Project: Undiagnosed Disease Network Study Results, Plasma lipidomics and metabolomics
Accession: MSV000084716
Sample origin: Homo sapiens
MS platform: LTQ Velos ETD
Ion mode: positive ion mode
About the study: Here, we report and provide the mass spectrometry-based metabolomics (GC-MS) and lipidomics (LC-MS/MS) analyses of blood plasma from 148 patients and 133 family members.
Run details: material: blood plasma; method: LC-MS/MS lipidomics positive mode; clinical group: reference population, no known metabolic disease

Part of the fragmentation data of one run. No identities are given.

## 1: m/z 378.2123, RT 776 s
m_z <- c(97.133, 99.049, 101.125, 113.044, 115.083, 123.082, 141.092, 157.115, 159.192, 171.143, 187.146, 195.081, 248.264, 318.202, 343.268, 359.382, 360.306, 361.219)
I <- c(360, 660, 202, 215, 399, 323, 214, 500, 114, 111, 97, 120, 334, 285, 254, 226, 620, 999)

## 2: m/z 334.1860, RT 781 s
m_z <- c(99.131, 101.033, 109.105, 111.116, 113.154, 115.068, 131.073, 149.116, 157.071, 167.137, 169.073, 171.178, 215.167, 257.199, 259.166, 299.269, 316.332, 317.201)
I <- c(136, 270, 135, 74, 213, 228, 112, 171, 237, 161, 194, 306, 161, 102, 67, 145, 342, 999)

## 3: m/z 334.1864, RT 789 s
m_z <- c(97.110, 99.053, 101.091, 111.120, 113.098, 115.052, 123.143, 149.044, 155.054, 157.081, 167.122, 169.124, 171.111, 215.240, 274.138, 299.202, 316.211, 317.212)
I <- c(307, 170, 222, 107, 188, 159, 159, 211, 115, 204, 129, 179, 205, 130, 130, 179, 551, 999)

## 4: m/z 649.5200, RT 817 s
m_z <- c(184.074, 185.077, 186.078)
I <- c(999, 304, 150)

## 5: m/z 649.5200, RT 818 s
m_z <- c(184.055, 185.048, 186.048, 519.361, 589.379, 591.408, 593.440, 631.559, 632.434)
I <- c(999, 307, 158, 64, 51, 27, 24, 213, 41)

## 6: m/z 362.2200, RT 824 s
m_z <- c(95.049, 97.100, 99.102, 101.054, 111.017, 113.024, 123.083, 132.175, 133.157, 157.026, 181.143, 230.273, 231.256, 259.120, 302.196, 327.171, 344.317, 345.171)
I <- c(61, 151, 227, 92, 96, 130, 76, 80, 62, 175, 60, 72, 77, 57, 65, 164, 345, 999)

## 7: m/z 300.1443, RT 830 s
m_z <- c(137.113, 167.132, 169.139, 199.099, 200.192, 225.183, 237.212, 240.213, 254.170, 258.247, 259.033, 263.947, 265.219, 282.165, 283.164, 284.078)
I <- c(22, 21, 26, 107, 84, 33, 45, 48, 86, 24, 31, 36, 41, 381, 999, 22)

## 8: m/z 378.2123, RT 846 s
m_z <- c(97.103, 101.123, 111.122, 113.036, 115.114, 123.022, 141.090, 157.087, 159.083, 195.063, 248.224, 289.206, 318.273, 342.338, 343.217, 359.431, 360.357, 361.231)
I <- c(351, 205, 308, 377, 370, 224, 282, 484, 144, 172, 252, 195, 193, 145, 299, 358, 999, 945)

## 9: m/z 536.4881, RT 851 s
m_z <- c(133.057, 221.190, 239.126, 273.184, 379.275, 503.019, 519.230)
I <- c(41, 21, 449, 35, 999, 44, 455)

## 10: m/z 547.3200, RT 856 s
m_z <- c(262.239, 263.323, 280.348, 305.148, 417.317, 419.270, 435.311, 459.363, 473.255, 487.305, 488.523, 489.276, 503.380, 511.517, 512.293, 528.524, 529.412, 530.454)
I <- c(96, 54, 54, 100, 115, 61, 62, 86, 63, 193, 53, 173, 103, 84, 67, 253, 999, 438)

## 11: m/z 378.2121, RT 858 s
m_z <- c(97.106, 99.062, 101.118, 111.106, 113.073, 115.093, 123.147, 141.095, 142.174, 157.049, 248.144, 315.250, 318.191, 332.329, 343.291, 359.393, 360.262, 361.212)
I <- c(409, 549, 231, 206, 297, 290, 184, 269, 136, 411, 388, 142, 383, 135, 272, 214, 939, 999)

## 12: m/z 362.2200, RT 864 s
m_z <- c(97.100, 99.060, 113.056, 115.102, 123.139, 127.165, 139.165, 157.146, 180.961, 215.082, 260.151, 285.299, 295.250, 302.224, 326.389, 327.183, 344.101, 345.174)
I <- c(139, 151, 165, 87, 43, 45, 44, 123, 95, 48, 73, 54, 52, 77, 57, 117, 296, 999)

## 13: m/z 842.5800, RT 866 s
m_z <- c(184.055, 295.061, 383.283, 482.214, 485.351, 555.365, 616.042, 642.608, 653.851, 696.318, 707.609, 722.564, 757.579, 781.609, 782.600, 783.358, 824.635, 825.641)
I <- c(463, 568, 332, 352, 525, 338, 401, 322, 325, 397, 408, 315, 345, 433, 605, 882, 772, 999)

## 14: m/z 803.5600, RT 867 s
m_z <- c(184.065, 203.127, 204.136, 219.167, 220.125, 221.140, 413.362, 561.413, 562.335, 673.435, 729.282, 730.487, 743.607, 784.759, 785.764, 786.594)
I <- c(119, 63, 60, 999, 743, 199, 34, 28, 24, 24, 43, 114, 22, 74, 204, 342)

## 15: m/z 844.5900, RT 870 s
m_z <- c(184.114, 502.688, 600.267, 714.445, 724.590, 740.170, 759.298, 783.852, 784.497, 785.764, 786.966, 791.684, 800.550, 808.768, 809.724, 825.744, 826.793, 827.706)
I <- c(507, 740, 307, 263, 934, 326, 344, 432, 247, 967, 259, 286, 333, 341, 542, 465, 999, 422)

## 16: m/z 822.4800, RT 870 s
m_z <- c(184.045, 386.107, 460.257, 521.296, 577.634, 604.327, 692.535, 737.339, 748.631, 762.534, 763.591, 764.664, 766.609, 785.675, 786.744, 803.577, 804.657, 805.589)
I <- c(135, 111, 42, 48, 54, 999, 68, 79, 51, 280, 270, 49, 71, 45, 54, 49, 292, 106)

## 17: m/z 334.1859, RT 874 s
m_z <- c(97.131, 101.121, 109.100, 111.133, 113.137, 115.071, 123.140, 141.151, 157.077, 169.100, 171.137, 204.084, 215.267, 274.170, 298.215, 299.170, 316.164, 317.129)
I <- c(288, 280, 112, 145, 303, 187, 79, 105, 198, 184, 287, 108, 208, 87, 100, 314, 553, 999)

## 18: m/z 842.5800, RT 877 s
m_z <- c(307.233, 331.242, 375.863, 556.303, 566.244, 712.662, 722.592, 754.569, 762.978, 782.344, 783.642, 784.582, 798.381, 807.567, 823.946, 824.937, 825.566, 842.586)
I <- c(74, 99, 77, 90, 147, 179, 253, 161, 85, 263, 268, 99, 77, 75, 199, 246, 158, 999)

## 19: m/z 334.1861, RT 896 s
m_z <- c(97.106, 99.113, 101.018, 109.143, 113.019, 115.115, 123.118, 141.156, 149.089, 157.155, 167.192, 169.137, 171.080, 204.145, 215.159, 299.191, 316.173, 317.151)
I <- c(328, 274, 316, 250, 251, 258, 144, 115, 189, 343, 123, 324, 244, 119, 153, 225, 642, 999)

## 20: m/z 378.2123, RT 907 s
m_z <- c(97.126, 99.103, 101.141, 111.133, 113.046, 115.127, 123.045, 157.046, 195.162, 231.157, 247.230, 248.133, 318.251, 342.375, 343.291, 359.425, 360.350, 361.318)
I <- c(223, 487, 208, 209, 270, 449, 177, 469, 144, 140, 174, 240, 211, 223, 298, 273, 966, 999)

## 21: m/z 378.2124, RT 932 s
m_z <- c(97.105, 99.090, 101.093, 111.117, 113.083, 115.076, 123.154, 141.119, 157.149, 195.169, 248.200, 318.201, 343.207, 359.294, 360.255, 361.231, 369.211, 369.869)
I <- c(268, 485, 201, 186, 306, 324, 237, 237, 400, 150, 316, 292, 247, 276, 811, 999, 373, 202)

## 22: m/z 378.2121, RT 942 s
m_z <- c(97.117, 99.084, 101.127, 111.059, 115.092, 123.074, 141.125, 157.063, 159.103, 195.183, 248.295, 301.234, 318.223, 342.304, 343.222, 359.383, 360.298, 361.183)
I <- c(304, 497, 182, 279, 336, 312, 159, 424, 126, 211, 290, 126, 301, 124, 264, 328, 711, 999)

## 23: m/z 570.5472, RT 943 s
m_z <- c(123.089, 135.167, 137.106, 149.100, 215.198, 225.152, 254.261, 271.323, 272.266, 311.274, 328.307, 371.280, 496.553, 513.257, 514.278, 552.452, 553.426, 570.554)
I <- c(48, 85, 50, 60, 45, 427, 198, 76, 999, 108, 124, 48, 122, 62, 330, 94, 445, 996)

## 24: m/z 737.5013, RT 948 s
m_z <- c(184.042, 255.256, 491.306, 549.114, 595.536, 596.483, 607.341, 649.380, 677.379, 678.371, 679.439, 697.740, 701.299, 707.466, 718.704, 719.526, 720.467, 737.498)
I <- c(453, 80, 104, 102, 88, 869, 232, 200, 433, 239, 228, 90, 99, 124, 90, 273, 183, 999)

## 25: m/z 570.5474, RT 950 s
m_z <- c(121.095, 123.122, 135.075, 137.125, 149.148, 215.192, 225.222, 254.284, 271.286, 272.295, 283.256, 311.299, 328.395, 496.542, 514.329, 535.439, 552.397, 553.419)
I <- c(39, 46, 70, 45, 54, 37, 399, 180, 70, 999, 48, 115, 127, 109, 245, 41, 69, 363)

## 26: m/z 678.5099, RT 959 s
m_z <- c(184.077, 185.064, 186.051, 661.549)
I <- c(999, 112, 35, 116)

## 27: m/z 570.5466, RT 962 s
m_z <- c(121.086, 123.082, 135.083, 137.088, 149.104, 151.142, 153.118, 163.124, 172.207, 207.201, 225.179, 254.286, 271.322, 272.301, 311.263, 328.337, 496.569, 553.415)
I <- c(39, 53, 87, 50, 47, 36, 36, 36, 32, 48, 467, 210, 76, 999, 60, 142, 120, 115)

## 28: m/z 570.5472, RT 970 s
m_z <- c(121.098, 123.126, 135.101, 137.123, 149.145, 153.080, 158.207, 165.183, 172.197, 207.217, 225.239, 254.319, 272.329, 328.354, 514.592, 553.520)
I <- c(47, 59, 99, 45, 62, 33, 49, 22, 29, 55, 483, 203, 999, 159, 29, 59)

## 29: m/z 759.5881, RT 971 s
m_z <- c(119.969, 123.042, 184.074, 185.077, 195.100, 218.975, 221.083, 267.136, 281.051, 282.051, 299.062, 341.022, 342.019, 360.030, 395.284, 415.031, 416.037, 558.392)
I <- c(33, 70, 999, 102, 63, 34, 97, 45, 104, 59, 81, 59, 63, 72, 39, 51, 50, 42)

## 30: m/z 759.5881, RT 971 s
m_z <- c(184.088, 281.062, 282.002, 299.070, 341.013, 430.140, 457.284, 503.214, 504.254, 572.636, 629.491, 635.598, 699.629, 700.563, 701.593, 716.679, 741.659, 742.520)
I <- c(700, 754, 363, 278, 309, 550, 321, 649, 652, 307, 877, 528, 691, 777, 454, 284, 999, 371)

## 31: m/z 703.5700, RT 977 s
m_z <- c(184.063, 185.041, 186.049, 684.562, 685.571)
I <- c(999, 248, 63, 105, 81)

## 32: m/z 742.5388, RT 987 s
m_z <- c(184.027, 682.561, 683.540, 724.548, 725.652)
I <- c(999, 290, 241, 20, 23)

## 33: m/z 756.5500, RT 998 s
m_z <- c(125.000, 184.074, 185.077, 186.078)
I <- c(32, 999, 221, 114)

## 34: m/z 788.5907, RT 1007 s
m_z <- c(104.107, 106.911, 184.073, 254.987, 295.741, 320.908, 327.819, 450.294, 465.199, 502.331, 623.786)
I <- c(26, 21, 999, 22, 21, 21, 21, 23, 21, 37, 21)

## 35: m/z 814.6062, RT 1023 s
m_z <- c(146.982, 184.073, 513.240, 609.487, 631.469, 755.462)
I <- c(446, 595, 43, 201, 999, 104)

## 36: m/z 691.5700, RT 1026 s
m_z <- c(184.073, 185.077, 186.078)
I <- c(999, 254, 101)

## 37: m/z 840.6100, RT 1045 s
m_z <- c(184.061, 478.466, 524.383, 603.679, 627.647, 657.706, 781.568, 782.700, 802.683, 803.763, 804.915, 822.994)
I <- c(603, 32, 36, 51, 166, 129, 999, 700, 687, 178, 24, 33)

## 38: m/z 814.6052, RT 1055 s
m_z <- c(112.064, 181.025, 184.073, 319.196, 339.288, 405.950, 502.329, 503.333, 504.346, 505.352, 524.316, 525.317, 581.899, 599.501, 629.540, 664.277, 785.427, 814.604)
I <- c(33, 56, 999, 53, 37, 36, 562, 194, 208, 95, 257, 97, 34, 80, 67, 52, 56, 61)

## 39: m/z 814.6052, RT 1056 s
m_z <- c(502.410, 503.353, 504.422, 524.411, 544.466, 628.699, 629.636, 672.756, 673.787, 754.663, 755.745, 756.673)
I <- c(61, 28, 46, 20, 24, 29, 156, 79, 139, 30, 63, 999)

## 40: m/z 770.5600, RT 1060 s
m_z <- c(184.063, 185.026, 186.129, 645.484, 646.492)
I <- c(999, 178, 29, 136, 93)

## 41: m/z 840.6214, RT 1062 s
m_z <- c(184.077, 570.546, 654.927, 655.854, 657.662, 780.818, 781.630, 782.700, 805.589, 822.778)
I <- c(66, 40, 23, 123, 105, 108, 999, 631, 27, 41)

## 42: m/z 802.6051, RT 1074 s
m_z <- c(104.107, 146.982, 184.074, 185.077, 282.043, 444.220, 445.223, 503.292, 520.504, 597.487, 618.520, 619.469, 652.440, 653.443, 682.447, 683.451, 742.463, 743.457)
I <- c(52, 455, 877, 57, 37, 478, 123, 102, 37, 138, 72, 999, 106, 54, 218, 115, 62, 152)

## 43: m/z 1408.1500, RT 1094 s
m_z <- c(685.658, 686.652, 703.719, 704.655, 705.628, 717.681, 718.709, 886.764, 887.724, 888.677)
I <- c(30, 30, 877, 999, 190, 38, 45, 548, 744, 177)

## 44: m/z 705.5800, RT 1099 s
m_z <- c(184.043, 185.055, 186.035, 686.546, 687.599)
I <- c(999, 253, 68, 80, 107)

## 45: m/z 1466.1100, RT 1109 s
m_z <- c(732.734, 733.716, 734.681, 746.712, 747.722, 748.691, 915.777, 916.789, 917.731, 1406.433, 1407.331)
I <- c(711, 999, 471, 105, 150, 76, 33, 68, 40, 21, 42)

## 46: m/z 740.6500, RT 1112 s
m_z <- c(184.082, 185.085, 186.035, 599.546, 681.547, 710.574, 721.725, 722.723, 740.659)
I <- c(999, 173, 51, 44, 55, 27, 44, 100, 28)

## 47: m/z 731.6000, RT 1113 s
m_z <- c(125.000, 184.073, 185.077, 186.078)
I <- c(31, 999, 249, 107)

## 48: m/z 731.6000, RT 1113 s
m_z <- c(184.056, 185.076, 186.145, 713.725)
I <- c(999, 265, 116, 147)

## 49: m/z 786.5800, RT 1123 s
m_z <- c(125.000, 184.074, 185.077, 186.078, 187.081, 645.486)
I <- c(39, 999, 405, 396, 79, 54)

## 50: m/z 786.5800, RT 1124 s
m_z <- c(184.052, 185.062, 186.046, 187.036, 188.116, 645.538, 663.604, 743.531)
I <- c(999, 451, 417, 85, 20, 214, 26, 246)

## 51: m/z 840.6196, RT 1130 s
m_z <- c(478.334, 502.400, 504.349, 560.349, 584.394, 586.500, 655.676, 699.595, 780.709, 781.571, 782.651, 808.561)
I <- c(104, 413, 74, 57, 151, 25, 298, 40, 266, 66, 999, 38)

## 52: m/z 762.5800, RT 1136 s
m_z <- c(184.020, 185.051, 186.053, 187.038)
I <- c(999, 456, 465, 102)

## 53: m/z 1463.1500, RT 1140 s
m_z <- c(705.654, 719.779, 758.611, 759.362, 772.653, 941.684, 1404.246)
I <- c(530, 32, 962, 33, 66, 999, 22)

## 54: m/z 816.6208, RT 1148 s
m_z <- c(184.106, 502.469, 503.423, 504.502, 505.410, 515.818, 522.852, 526.617, 527.490, 530.333, 625.614, 640.452, 664.030, 675.219, 676.246, 757.620, 758.745, 787.361)
I <- c(111, 211, 77, 227, 199, 29, 60, 114, 72, 33, 68, 22, 21, 999, 123, 381, 28, 49)

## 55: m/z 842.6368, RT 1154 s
m_z <- c(146.982, 184.073, 513.235, 637.521, 659.501, 783.493)
I <- c(374, 339, 29, 169, 999, 162)

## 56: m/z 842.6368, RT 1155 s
m_z <- c(659.506, 783.529, 784.674)
I <- c(148, 999, 289)

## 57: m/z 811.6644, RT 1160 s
m_z <- c(184.054, 185.041, 186.074, 751.663)
I <- c(999, 285, 142, 22)

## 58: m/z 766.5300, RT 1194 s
m_z <- c(95.085, 125.000, 146.982, 184.074, 201.164, 264.269, 328.264, 341.306, 560.513, 582.494, 625.519, 706.487, 707.492)
I <- c(25, 20, 157, 999, 22, 43, 21, 214, 28, 43, 468, 227, 107)

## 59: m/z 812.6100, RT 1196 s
m_z <- c(184.024, 185.051, 752.566, 753.580)
I <- c(999, 165, 125, 49)

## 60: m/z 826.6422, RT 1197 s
m_z <- c(184.128, 462.311, 464.386, 507.965, 542.347, 553.594, 586.336, 643.596, 764.786, 766.522, 767.633, 768.784, 790.742, 791.431, 794.638, 795.768, 797.302, 808.753)
I <- c(181, 70, 95, 38, 23, 22, 24, 53, 46, 81, 999, 344, 28, 20, 38, 79, 24, 48)
